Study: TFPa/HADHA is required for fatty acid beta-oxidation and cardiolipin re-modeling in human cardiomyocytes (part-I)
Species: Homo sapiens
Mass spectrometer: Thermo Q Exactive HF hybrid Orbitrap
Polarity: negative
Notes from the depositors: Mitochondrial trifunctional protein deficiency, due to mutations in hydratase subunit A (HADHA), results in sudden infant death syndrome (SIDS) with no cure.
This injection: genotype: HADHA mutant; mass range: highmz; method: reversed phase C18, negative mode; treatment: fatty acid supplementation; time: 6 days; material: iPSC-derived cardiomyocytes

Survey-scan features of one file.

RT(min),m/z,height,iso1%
5.46,1964.9529,2.1e4,154
5.46,1964.4490,1.9e4,169
5.46,1758.2435,1.5e4,38
5.46,1559.1248,1.0e5,-
5.46,1516.0737,1.0e5,85
5.46,1672.1737,5.9e4,-
5.46,1674.1760,4.0e4,-
5.46,1546.1180,3.1e4,91
5.46,1328.0523,3.1e4,82
5.46,1505.0758,2.6e4,-
5.46,1696.1700,2.2e4,77
5.46,1689.1911,2.2e4,-
5.47,1312.0557,9.9e4,92
5.47,1236.0248,7.9e4,86
5.47,1664.1871,4.5e4,101
5.47,1377.9550,1.9e4,120
5.47,1990.4606,1.8e4,-
5.47,1737.2057,4.4e4,49
5.47,1260.0250,3.8e4,76
5.47,1704.2164,3.2e4,101
5.47,1458.0580,1.9e4,-
5.48,1290.0582,4.0e4,-
5.48,1300.0556,4.0e4,90
5.48,1557.1598,2.4e4,-
5.48,1965.9581,2.4e4,-
5.48,1608.1691,9.8e4,-
5.48,1666.2004,7.9e4,-
5.48,1668.2114,4.4e4,43
5.48,1736.2038,3.5e4,-
5.48,1722.1887,2.9e4,-
5.48,1650.1666,2.6e4,68
5.48,1266.0528,2.3e4,-
5.48,1369.8566,2.0e4,67
5.48,1789.1913,1.7e4,-
5.48,1631.4568,1.6e4,-
5.48,1972.3289,1.5e4,-
5.49,1378.9597,1.7e4,-
5.49,1966.4565,2.1e4,132
5.49,1698.1877,1.1e5,108
5.49,1712.2043,1.1e5,-
5.49,1667.2051,7.1e4,-
5.49,1382.1184,4.7e4,88
5.49,1723.1913,3.6e4,49
5.49,1684.1749,3.1e4,91
5.49,1577.2221,3.0e4,-
5.49,1978.9628,2.7e4,81
5.49,1979.4647,2.2e4,64
5.50,1574.1342,1.1e5,91
5.50,1626.1686,1.1e5,88
5.50,1609.1549,4.9e4,-
5.50,1688.2004,4.1e4,-
5.50,1258.0479,3.5e4,22
5.50,1659.1694,2.2e4,-
5.50,1368.1037,1.9e4,70
5.50,1652.1827,1.7e4,-
5.51,1673.1768,5.1e4,-
5.51,1466.0497,5.6e4,91
5.51,1506.1343,5.3e4,-
5.51,1480.1064,2.6e4,-
5.51,1597.1201,2.2e4,-
5.51,1660.1792,2.0e4,-
5.51,1472.1023,1.9e4,80
5.51,1276.8346,1.8e4,57
5.51,1646.1503,1.5e4,97
5.52,1452.1316,5.2e4,-
5.52,1624.1586,3.9e4,-
5.52,1598.1396,3.7e4,-
5.52,1449.1385,2.6e4,84
5.52,1572.2090,2.2e4,82
5.52,1594.1113,1.7e4,-
5.52,1464.1276,3.2e4,122
5.53,1570.1021,5.7e4,95
5.53,1494.0828,3.0e4,-
5.53,1363.0603,2.1e4,103
5.53,1567.1191,2.0e4,-
5.53,1329.9277,1.8e4,86
5.53,1249.8146,7.4e4,71
5.53,1612.1927,6.9e4,106
5.53,1496.1102,6.2e4,-
5.53,1453.1320,4.4e4,-
5.53,1598.1689,4.3e4,94
5.53,1625.1642,4.1e4,-
5.53,1638.2078,3.5e4,131
5.53,1525.1316,3.1e4,-
5.53,1275.8297,2.7e4,-
5.53,1596.1153,2.6e4,-
5.53,1471.0744,2.2e4,-
5.53,1499.1287,1.8e4,-
5.55,1538.1447,9.7e4,41
5.55,1524.1281,7.8e4,-
5.55,1658.2277,4.0e4,42
5.55,1498.1238,3.0e4,-
5.55,1490.0620,2.7e4,-
5.56,1551.1296,1.8e4,-
5.56,1280.0588,4.8e4,91
5.56,1542.0876,4.7e4,-
5.56,1620.1129,4.1e4,113
5.56,1444.0495,1.6e4,-
5.56,1710.1218,1.6e4,-
5.57,1637.1463,3.0e4,-
5.57,1441.0259,2.4e4,-
5.57,1290.8801,2.0e4,92
5.57,1462.0750,9.0e4,39
5.57,1342.8291,8.8e4,45
5.57,1531.1023,8.5e4,-
5.57,1608.1243,8.4e4,87
5.57,1413.0778,8.0e4,81
5.57,1521.0966,8.0e4,-
5.57,1367.8417,6.3e4,-
5.57,1480.0727,6.1e4,104
5.57,1534.3178,4.2e4,87
5.57,1660.1496,3.0e4,106
5.57,1265.8535,2.8e4,-
5.57,1471.1429,2.3e4,76
5.57,1282.0558,2.0e4,-
5.57,1638.0747,1.7e4,-
5.57,1552.3660,1.7e4,-
5.58,1307.8193,1.1e5,73
5.58,1211.7507,6.8e4,66
5.58,1516.0707,6.7e4,-
5.58,1533.8514,3.9e4,-
5.58,1379.9307,3.8e4,71
5.58,1266.8604,3.6e4,-
5.58,1327.8087,3.2e4,76
5.58,1491.0493,2.7e4,-
5.58,1337.8918,1.9e4,92
5.58,1534.3824,1.5e4,-
5.58,1317.7800,1.5e4,-
5.58,1368.8430,5.2e4,55
5.58,1303.0655,3.5e4,-
5.58,1632.0482,2.8e4,118
5.58,1314.0727,2.4e4,-
5.59,1565.1270,2.6e4,-
5.59,1284.8124,2.5e4,-
5.59,1353.8290,1.6e4,-
5.60,1540.1324,8.5e4,57
5.60,1356.0835,2.9e4,77
5.60,1510.8607,2.6e4,-
5.60,1589.1489,2.4e4,-
5.60,1315.0740,2.3e4,-
5.60,1511.3177,2.2e4,-
5.60,1639.0740,2.2e4,-
5.60,1267.8661,1.5e4,-
5.61,1582.0786,1.1e5,99
5.61,1389.0769,3.0e4,110
5.61,1571.2078,1.7e4,-
5.61,1559.0785,1.2e5,-
5.61,1515.1102,4.9e4,-
5.61,1549.1077,2.9e4,-
5.61,1595.2123,2.0e4,125
5.61,1614.0723,1.7e4,129
5.61,1547.1034,1.5e4,-
5.62,1612.1452,5.2e4,35
5.62,1566.1102,4.2e4,91
5.63,1622.1375,2.2e4,-
5.63,1616.0659,1.8e4,-
5.63,1600.0511,1.6e4,-
5.64,1491.1213,2.3e4,-
5.64,1483.0549,1.7e4,-
5.64,1606.0922,2.4e4,95
5.64,1434.0913,1.5e4,103
5.64,1546.1030,4.2e4,-
5.64,1596.1232,2.9e4,81
5.64,1550.1150,2.4e4,-
5.64,1621.1423,2.1e4,-
5.65,1498.1236,4.4e4,45
5.65,1618.1350,3.7e4,-
5.65,1370.8153,1.5e4,95
5.66,1607.1318,1.7e4,-
5.66,1560.1361,6.0e4,90
5.66,1514.1466,4.5e4,-
5.66,1379.8420,2.5e4,75
5.66,1581.1422,1.9e4,-
5.66,1540.0674,9.4e4,105
5.66,1568.1245,8.5e4,82
5.66,1592.1285,6.3e4,87
5.66,1575.1771,3.1e4,-
5.66,1612.1736,2.6e4,85
5.66,1369.8115,1.9e4,-
5.66,1576.1271,6.9e4,-
5.66,1393.8570,6.7e4,85
5.66,1548.0747,3.6e4,-
5.66,1442.0700,3.1e4,96
5.66,1532.1522,2.9e4,-
5.66,1279.8281,1.5e4,75
5.67,1601.0536,1.5e4,-
5.67,1490.0509,7.1e4,92
5.67,1397.0838,3.9e4,84
5.67,1249.8651,1.8e4,92
5.67,1577.1282,7.0e4,-
5.67,1549.0722,3.4e4,-
5.67,1533.1601,2.2e4,-
5.67,1372.0701,1.9e4,56
5.67,1425.0337,1.6e4,76
5.69,1303.0669,9.0e4,88
5.69,1447.1237,4.4e4,-
5.69,1472.0513,3.6e4,-
5.69,1515.0574,2.8e4,-
5.69,1474.0455,2.7e4,-
5.69,1508.1581,2.6e4,98
5.69,1514.0784,2.4e4,-
5.69,1371.0657,1.9e4,-
5.69,1482.0878,1.8e4,-
5.69,1626.1441,1.6e4,-
5.70,1265.0646,5.4e4,25
5.70,1473.0461,3.5e4,-
5.71,1307.0866,3.0e4,-
5.71,1559.1826,1.9e4,-
5.71,1556.1472,8.1e4,-
5.71,1614.2103,6.1e4,93
5.71,1619.1406,4.0e4,-
5.71,1499.1711,3.8e4,-
5.71,1507.1055,3.7e4,-
5.71,1601.1779,3.2e4,-
5.72,1291.0793,8.6e4,31
5.72,1572.1808,5.6e4,88
5.72,1600.1986,3.2e4,-
5.72,1650.2018,2.5e4,86
5.72,1637.1592,2.1e4,-
5.72,1481.0851,1.9e4,-
5.72,1329.0825,1.6e4,85
5.72,1549.1836,3.7e4,-
5.72,1630.1918,3.2e4,91
5.72,1540.1593,2.4e4,-
5.72,1604.1336,2.1e4,-
5.72,1206.9989,1.7e4,65
5.73,1576.2060,6.9e4,94
5.73,1557.1413,3.2e4,76
5.73,1664.2248,3.1e4,119
5.73,1621.1160,2.2e4,94
5.73,1672.2098,2.0e4,53
5.73,1570.1386,5.9e4,95
5.73,1640.2259,4.6e4,115
5.73,1490.1495,3.2e4,-
5.73,1658.2014,3.2e4,84
5.73,1533.1222,2.4e4,-
5.73,1650.2167,1.9e4,115
5.73,1682.2338,1.0e5,113
5.73,1668.2200,7.0e4,103
5.73,1644.1480,6.8e4,-
5.73,1525.1728,4.6e4,-
5.73,1598.2109,3.1e4,95
5.73,1535.1711,2.6e4,-
5.73,1631.1485,2.3e4,-
5.73,1607.1593,2.0e4,-
5.73,1584.1737,1.7e4,95
5.74,1626.2073,3.0e4,-
5.74,1511.1808,2.5e4,-
5.75,1401.0474,2.2e4,-
5.75,1211.0420,4.7e4,86
5.75,1656.2082,1.7e4,80
5.76,1645.1518,7.9e4,70
5.76,1604.1997,7.6e4,-
5.76,1574.2124,5.8e4,-
5.76,1551.0962,5.6e4,-
5.76,1526.1761,3.5e4,-
5.76,1593.1784,3.3e4,-
5.76,1560.1859,2.8e4,99
5.76,1648.1414,2.7e4,-
5.76,1394.0944,2.7e4,79
5.76,1632.2032,2.5e4,-
5.76,1558.1366,2.4e4,106
5.76,1698.2295,2.3e4,-
5.76,1579.1430,1.1e5,94
5.76,1619.2207,8.2e4,43
5.76,1489.1385,7.7e4,-
5.76,1526.0729,7.4e4,-
5.76,1550.0897,6.6e4,-
5.76,1575.2174,5.4e4,-
5.76,1685.2221,5.2e4,67
5.76,1605.1737,4.2e4,-
5.76,1647.1383,3.9e4,-
5.76,1671.1840,3.5e4,59
5.76,1363.9476,2.4e4,88
5.76,1334.0968,2.3e4,97
5.76,1501.1652,2.3e4,-
5.76,1583.1417,2.2e4,-
5.76,1699.2343,2.1e4,104
5.76,1360.1129,1.8e4,91
5.76,1448.0434,7.5e4,-
5.76,1535.1461,3.9e4,-
5.76,1423.1205,3.9e4,-
5.76,1553.2175,3.8e4,-
5.76,1593.1961,3.4e4,-
5.76,1527.1765,2.7e4,-
5.76,1661.1601,1.9e4,77
5.76,1633.2011,1.8e4,-
5.78,1536.1908,9.3e4,96
5.78,1552.2121,8.6e4,-
5.78,1449.0464,7.2e4,-
5.78,1350.0315,6.3e4,76
5.78,1500.1636,6.1e4,-
5.78,1534.1416,4.2e4,-
5.78,1419.0643,2.1e4,-
5.78,1701.2114,1.9e4,-
5.78,1372.0148,1.6e4,86
5.78,1634.2016,1.5e4,-
5.78,1709.2471,1.9e4,99
5.78,1572.1342,1.6e4,-
5.78,1628.2208,3.8e4,-
5.78,1610.1726,1.7e4,-
5.79,1642.2336,6.9e4,80
5.79,1629.2212,3.2e4,-
5.79,1711.2355,1.7e4,68
5.79,1359.8507,1.6e4,-
5.80,1595.1466,4.7e4,87
5.80,1469.0772,4.3e4,-
5.80,1418.0611,2.5e4,-
5.80,1331.8174,2.3e4,-
5.80,1649.1476,2.0e4,-
5.80,1708.2486,1.9e4,-
5.80,1623.1409,1.8e4,-
5.80,1356.1379,1.8e4,78
5.80,1285.8155,1.6e4,70
5.80,1345.8335,8.3e4,85
5.80,1398.0250,7.5e4,98
5.80,1294.0663,4.3e4,81
5.80,1466.0587,3.4e4,76
5.80,1276.0555,3.2e4,94
5.80,1284.0781,2.0e4,-
5.80,1600.2330,2.0e4,93
5.80,1435.0952,2.0e4,-
5.81,1620.1569,4.3e4,92
5.81,1628.9616,2.0e4,87
5.81,1209.7329,1.6e4,89
5.82,1606.1783,4.5e4,87
5.82,1506.0385,3.0e4,120
5.82,1332.8205,1.8e4,-
5.82,1460.1067,6.0e4,95
5.82,1344.0812,5.3e4,109
5.82,1987.3471,4.1e4,106
5.82,1313.9294,2.3e4,85
5.82,1434.0911,1.8e4,-
5.82,1375.0150,1.6e4,-
5.82,1560.0832,1.5e4,102
5.82,1965.3647,7.6e4,113
5.82,1240.0572,7.3e4,-
5.82,1516.0698,4.3e4,-
5.82,1323.0904,4.2e4,27
5.82,1442.0878,3.1e4,-
5.82,1550.0486,2.8e4,-
5.82,1419.1061,2.1e4,-
5.82,1401.8630,1.9e4,-
5.82,1237.0576,1.8e4,86
5.83,1556.0538,3.0e4,104
5.84,1441.0866,5.7e4,-
5.84,1432.0901,5.4e4,63
5.84,1241.0604,5.2e4,52
5.84,1475.1541,3.0e4,-
5.84,1224.8669,1.6e4,-
5.85,1287.0734,2.7e4,-
5.85,1440.0841,7.0e4,-
5.85,1347.0656,6.2e4,96
5.85,1484.1013,4.7e4,-
5.85,1453.2972,4.0e4,-
5.85,1452.8686,3.9e4,-
5.85,1597.2278,2.8e4,104
5.86,1541.0880,5.0e4,-
5.86,1572.1616,4.4e4,-
5.86,1592.1286,2.8e4,105
5.86,1461.1491,2.4e4,-
5.86,1606.0752,2.4e4,135
5.86,1321.9029,1.9e4,73
5.86,1451.0616,6.3e4,-
5.86,1502.3219,5.4e4,98
5.86,1249.8610,5.3e4,-
5.86,1550.1876,3.0e4,-
5.87,1399.0877,1.0e5,-
5.87,1483.1003,9.5e4,-
5.87,1525.1799,8.5e4,-
5.87,1501.8682,6.8e4,-
5.87,1275.8887,4.9e4,-
5.87,1601.0681,4.7e4,57
5.87,1349.0742,3.5e4,-
5.87,1365.9525,3.1e4,37
5.87,1316.0851,2.8e4,70
5.87,1251.8781,2.8e4,-
5.87,1266.0726,2.0e4,-
5.87,1567.0998,1.9e4,-
5.87,1336.8674,1.7e4,-
5.87,1278.8223,1.7e4,-
5.87,1289.0719,1.6e4,-
5.87,1381.8627,1.6e4,-
5.87,1320.8607,1.6e4,-
5.88,1262.8280,2.0e4,-
5.88,1374.8857,1.5e4,-
5.88,1526.1874,4.3e4,-
5.88,1501.1750,1.9e4,-
5.88,1279.8264,1.8e4,-
5.88,1600.0592,4.3e4,-
5.88,1478.3160,2.9e4,-
5.88,1379.9917,2.3e4,-
5.88,1321.8360,2.1e4,72
5.88,1477.8768,1.8e4,-
5.88,1627.0805,1.6e4,-
5.88,1608.0770,1.5e4,-
5.89,1459.1628,8.8e4,92
5.89,1516.1046,8.0e4,91
5.89,1250.8679,6.0e4,-
5.89,1469.1239,5.4e4,-
